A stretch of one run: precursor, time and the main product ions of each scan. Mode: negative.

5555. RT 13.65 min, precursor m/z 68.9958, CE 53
strong (>30%): 55.0874 67.0575

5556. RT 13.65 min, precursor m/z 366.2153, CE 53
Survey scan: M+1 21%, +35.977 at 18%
strong (>30%): 61.2066 66.3110 67.5050 91.9882 91.9941 110.0736 111.4537 182.5453 285.5155 342.6081

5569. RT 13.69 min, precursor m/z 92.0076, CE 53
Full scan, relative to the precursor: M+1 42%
strong (>30%): 55.6537 56.4769 68.2429 76.9760 85.1843

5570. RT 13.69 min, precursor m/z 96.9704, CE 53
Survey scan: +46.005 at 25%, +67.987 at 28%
strong (>30%): 78.9594
medium (5-30%): 79.9578 96.9707

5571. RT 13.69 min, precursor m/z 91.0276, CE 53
strong (>30%): 53.3531 53.8640 56.3377 58.6073 60.7259 78.9294 84.9913

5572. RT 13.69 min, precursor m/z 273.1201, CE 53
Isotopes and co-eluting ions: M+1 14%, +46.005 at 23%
strong (>30%): 68.9961 73.0411 230.9128
medium (5-30%): 243.2344

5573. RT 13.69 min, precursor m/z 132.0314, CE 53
strong (>30%): 63.3102 64.4756 74.8453 82.0633 88.0410 88.3652 91.3891 91.9893 98.5497 127.7295

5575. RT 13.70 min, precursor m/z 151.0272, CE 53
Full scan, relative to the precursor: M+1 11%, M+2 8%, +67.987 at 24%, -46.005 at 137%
strong (>30%): 50.2404 51.6504 73.6459 81.5746 91.9922 114.8993 131.9716

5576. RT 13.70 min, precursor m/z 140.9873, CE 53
strong (>30%): 56.5518 72.6732 85.4255 90.9740

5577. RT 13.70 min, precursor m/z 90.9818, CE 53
strong (>30%): 52.0320 58.5221 68.1922

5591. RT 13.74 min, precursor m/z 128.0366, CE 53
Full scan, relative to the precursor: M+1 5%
strong (>30%): 128.0368
medium (5-30%): 53.7833 56.4422 62.4399 64.9937 110.3215

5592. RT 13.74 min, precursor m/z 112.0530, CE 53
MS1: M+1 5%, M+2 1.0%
strong (>30%): 112.0530
weak (<5%): 58.7065 67.5515 91.9930 108.2382

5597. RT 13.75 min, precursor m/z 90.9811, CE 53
strong (>30%): 56.8427 57.8791 59.2595 88.6835

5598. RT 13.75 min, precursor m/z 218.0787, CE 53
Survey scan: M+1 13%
strong (>30%): 61.8728 73.0810 76.8852 82.6755 113.0373

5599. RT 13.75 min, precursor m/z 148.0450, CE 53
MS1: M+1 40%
strong (>30%): 56.4965 57.2579 57.8682 66.3555

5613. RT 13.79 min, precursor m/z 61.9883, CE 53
strong (>30%): 61.9883

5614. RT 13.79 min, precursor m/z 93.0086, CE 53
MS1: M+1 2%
strong (>30%): 67.1388 73.7043 73.8493 86.6872

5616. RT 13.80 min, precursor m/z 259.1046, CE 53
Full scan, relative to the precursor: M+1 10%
strong (>30%): 56.0468 78.9591 91.9909 113.0374 160.1953 168.8043

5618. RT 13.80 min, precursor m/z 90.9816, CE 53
strong (>30%): 51.7763 52.2316 60.7906 71.8930 76.7179 87.4208

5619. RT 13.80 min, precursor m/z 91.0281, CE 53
strong (>30%): 52.9995 82.8394 85.0239

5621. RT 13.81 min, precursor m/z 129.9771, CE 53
strong (>30%): 61.9883
medium (5-30%): 88.0410 96.9133

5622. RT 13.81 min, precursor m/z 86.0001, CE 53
strong (>30%): 86.0004
medium (5-30%): 50.9516 58.5059 66.4644 77.0947

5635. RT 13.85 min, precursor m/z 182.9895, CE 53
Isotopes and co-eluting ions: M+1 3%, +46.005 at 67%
strong (>30%): 68.9958
medium (5-30%): 112.9871

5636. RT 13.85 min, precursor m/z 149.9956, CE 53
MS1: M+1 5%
strong (>30%): 53.9876 57.8098 59.1708 102.5289

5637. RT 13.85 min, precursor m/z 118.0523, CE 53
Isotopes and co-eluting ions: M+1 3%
strong (>30%): 72.0093 74.0250 118.0531
medium (5-30%): 63.4692 69.5489 70.2093 115.4338

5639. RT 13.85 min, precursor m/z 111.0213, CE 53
strong (>30%): 78.9595 111.0215
medium (5-30%): 62.7585 71.5776 76.8497 76.8625 85.9197 86.7028

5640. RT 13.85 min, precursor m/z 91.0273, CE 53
strong (>30%): 55.5767 66.2768 71.6414 78.2108

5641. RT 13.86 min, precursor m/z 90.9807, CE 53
strong (>30%): 50.1356 84.1614

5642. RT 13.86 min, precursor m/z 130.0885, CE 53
strong (>30%): 61.9884
medium (5-30%): 53.1349 65.4152 72.5153 78.1372 78.4358 79.1577 88.0417

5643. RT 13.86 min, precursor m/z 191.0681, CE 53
strong (>30%): 53.9968 60.9164 74.0251 91.9916 131.0475 138.0766

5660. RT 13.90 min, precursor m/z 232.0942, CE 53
strong (>30%): 73.0410 99.9268
medium (5-30%): 91.9900 140.0847

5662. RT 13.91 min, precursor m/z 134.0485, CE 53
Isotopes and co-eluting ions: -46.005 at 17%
strong (>30%): 107.0377 134.0486
medium (5-30%): 51.1420 54.0305 78.4945

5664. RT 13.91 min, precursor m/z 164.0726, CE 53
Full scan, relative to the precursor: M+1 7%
strong (>30%): 123.8645 136.1138 141.0387 152.1854

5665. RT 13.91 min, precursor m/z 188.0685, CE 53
strong (>30%): 59.7951 91.9879 91.9932 130.4816

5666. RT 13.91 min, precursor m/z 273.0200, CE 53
strong (>30%): 52.9248 68.9959 91.9898 91.9949 170.7997 180.2238 234.1222

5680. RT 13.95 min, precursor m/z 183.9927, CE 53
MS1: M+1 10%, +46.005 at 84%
strong (>30%): 68.9960 69.9995 91.9925
medium (5-30%): 50.9574 58.9487 113.9907 134.0836 173.0325

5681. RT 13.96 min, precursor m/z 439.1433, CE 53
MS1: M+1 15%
strong (>30%): 61.9886 73.0409 88.0413 91.9927 101.0732 130.0630 158.0953 269.9904 359.7287 376.1493

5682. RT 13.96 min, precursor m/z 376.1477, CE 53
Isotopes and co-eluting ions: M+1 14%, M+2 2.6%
strong (>30%): 65.6663 73.0409 83.5772 101.0732 118.1695 134.2428 188.3341 201.6963 215.3581 307.1637

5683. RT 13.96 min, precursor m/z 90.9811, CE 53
strong (>30%): 56.4998 63.5989 71.2478 78.0771 86.6950

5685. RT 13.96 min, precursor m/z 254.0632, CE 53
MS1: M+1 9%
strong (>30%): 61.9883 91.9887
medium (5-30%): 91.9944 240.0432

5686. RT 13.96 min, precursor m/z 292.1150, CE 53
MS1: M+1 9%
strong (>30%): 77.0686 91.9922 102.0734 238.2190

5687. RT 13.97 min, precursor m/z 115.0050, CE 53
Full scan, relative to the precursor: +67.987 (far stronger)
strong (>30%): 52.0729 59.1210

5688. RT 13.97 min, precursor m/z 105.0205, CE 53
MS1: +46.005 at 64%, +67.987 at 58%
strong (>30%): 59.0138
medium (5-30%): 53.9227 94.7137 97.2559

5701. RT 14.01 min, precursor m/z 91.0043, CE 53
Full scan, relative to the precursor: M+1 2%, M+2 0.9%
strong (>30%): 52.5109 56.8063 64.6301 66.5640 66.5685 68.9436 71.6192 89.2566

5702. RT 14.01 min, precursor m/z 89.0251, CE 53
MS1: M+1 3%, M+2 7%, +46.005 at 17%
strong (>30%): 89.0251
weak (<5%): 59.5170 70.0994 71.0140 76.6381 79.5579

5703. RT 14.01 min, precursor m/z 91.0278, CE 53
strong (>30%): 61.3148 67.7156 68.2274

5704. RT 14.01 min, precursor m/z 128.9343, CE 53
strong (>30%): 84.9437
medium (5-30%): 86.0550 91.9905 112.8888 126.1379

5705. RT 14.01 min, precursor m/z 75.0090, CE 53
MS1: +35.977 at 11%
strong (>30%): 75.0091
medium (5-30%): 51.7060

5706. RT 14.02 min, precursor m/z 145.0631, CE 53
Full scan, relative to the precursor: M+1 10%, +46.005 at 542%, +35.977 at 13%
strong (>30%): 50.3435 53.4367 56.7444 71.4999 94.5811 96.2157 101.0732 127.9732 143.5054

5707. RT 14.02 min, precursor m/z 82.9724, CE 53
strong (>30%): 51.4440 55.2859 62.5102 72.6721 78.5066

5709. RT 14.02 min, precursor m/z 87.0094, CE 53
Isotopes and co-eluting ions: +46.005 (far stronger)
strong (>30%): 54.4434 55.4329 58.7795 64.7687 79.6421

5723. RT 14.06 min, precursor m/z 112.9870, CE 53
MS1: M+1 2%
strong (>30%): 68.9959

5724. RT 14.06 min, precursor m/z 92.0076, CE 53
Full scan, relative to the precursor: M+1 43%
strong (>30%): 52.0117 71.1781

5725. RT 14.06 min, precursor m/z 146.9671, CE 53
strong (>30%): 61.9883

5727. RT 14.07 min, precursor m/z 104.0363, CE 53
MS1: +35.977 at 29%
strong (>30%): 72.0094 74.0250 104.0365
medium (5-30%): 63.9655 93.0426

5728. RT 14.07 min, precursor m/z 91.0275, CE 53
strong (>30%): 50.1152 53.6012 60.5452 64.1884

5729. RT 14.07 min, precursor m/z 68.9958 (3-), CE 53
strong (>30%): 52.8516 54.6819 88.8190 90.1587 91.1925 115.3938 119.1587 150.2865 189.5596 199.2996

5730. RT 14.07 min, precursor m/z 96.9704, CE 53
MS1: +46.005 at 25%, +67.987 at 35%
strong (>30%): 78.9595
medium (5-30%): 79.9578 91.9911 96.9708

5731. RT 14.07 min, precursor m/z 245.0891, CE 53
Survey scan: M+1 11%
strong (>30%): 55.5353 58.7643 65.6443 67.3590 77.1650 89.5801 91.9901 99.9937 120.7784 157.9162

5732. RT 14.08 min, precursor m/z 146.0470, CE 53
strong (>30%): 61.9884 62.8908 107.8703 141.8864

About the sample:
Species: Mus musculus
Instrument: Thermo Q Exactive Orbitrap
Treatment: vehicle (saline)
Time: 4 h after injection
Material: duodenum intestinal content
Sample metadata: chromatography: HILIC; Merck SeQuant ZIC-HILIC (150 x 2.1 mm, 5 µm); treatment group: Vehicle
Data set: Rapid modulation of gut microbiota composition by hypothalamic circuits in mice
